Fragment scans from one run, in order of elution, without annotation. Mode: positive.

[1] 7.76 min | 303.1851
113.059:4 125.096:3 129.079:3 133.095:3 150.054:3 157.080:3 159.116:2 174.049:3 176.096:4 176.139:3 195.037:3 221.108:3 239.122:4 243.135:3 267.165:16 267.198:4 268.167:3 285.172:25 286.177:9 287.160:2 290.753:3 303.185:100

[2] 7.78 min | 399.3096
115.966:12 125.990:8 133.971:8 149.985:6 170.928:8 183.952:6 184.073:9 217.168:5 221.107:5 232.883:6 250.249:6 254.919:5 296.289:8 317.189:14 355.958:5 373.956:5 379.311:6 397.199:9 399.307:100

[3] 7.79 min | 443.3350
123.122:4 247.964:3 303.180:5 335.193:4 443.333:100

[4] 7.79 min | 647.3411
159.064:3 229.956:4 253.052:4 285.280:4 288.128:4 315.183:4 316.173:3 378.310:5 382.137:4 457.353:3 482.443:4 514.755:3 519.028:4 524.091:4 527.385:6 560.355:4 567.404:3 569.003:4 570.318:4 645.311:4 647.339:100

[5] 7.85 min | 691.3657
133.967:4 184.075:25 190.951:4 353.268:5 366.127:5 373.167:6 383.179:4 426.308:4 441.223:4 479.250:4 549.094:5 575.513:4 577.151:5 582.032:4 604.593:4 655.045:4 691.368:100

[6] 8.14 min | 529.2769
112.997:1 133.023:1 142.940:6 143.937:1 160.944:2 175.058:1 178.960:1 191.033:1 200.961:1 202.133:1 212.041:1 233.010:1 321.062:1 328.185:1 339.221:1 361.152:1 361.262:1 383.112:2 400.215:1 409.329:5 449.327:2 529.278:100

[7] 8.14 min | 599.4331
319.194:30 320.202:6 321.227:2 337.205:100 338.209:13 339.236:4 355.218:15 356.217:7 357.212:2

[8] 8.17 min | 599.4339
319.195:26 320.195:6 321.233:2 337.204:100 338.207:28 339.205:4 355.218:18

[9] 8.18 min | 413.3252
142.981:9 157.014:5 171.005:5 173.022:6 181.045:5 189.015:4 203.032:6 275.079:4 320.211:6 321.041:5 334.171:5 337.202:13 352.181:9 413.323:100

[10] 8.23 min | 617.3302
166.020:4 179.034:6 192.189:4 197.117:4 198.979:4 319.077:4 333.142:7 335.164:13 336.165:4 337.165:10 338.167:5 353.142:5 368.067:4 369.208:5 393.981:15 436.124:4 475.992:8 477.981:10 497.378:4 537.374:4 540.002:12 617.331:100

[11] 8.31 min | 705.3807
140.078:7 184.076:12 251.118:5 265.004:5 280.054:6 338.172:6 365.096:4 375.229:6 411.187:4 422.826:4 519.260:9 632.188:6 660.717:6 688.281:4 705.380:100

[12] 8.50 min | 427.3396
140.989:7 145.101:4 167.999:8 170.995:6 179.035:5 204.013:4 207.073:5 223.002:6 230.040:5 234.989:4 235.081:6 261.182:5 311.296:7 365.113:13 425.351:6 427.338:100

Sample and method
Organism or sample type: Homo sapiens
Acquired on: maXis
Material: breast milk
Extract: methanol-water (4:1)
Clinical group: healthy
Method: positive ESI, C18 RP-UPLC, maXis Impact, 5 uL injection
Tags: breast milk, GNPS, SEED CMI
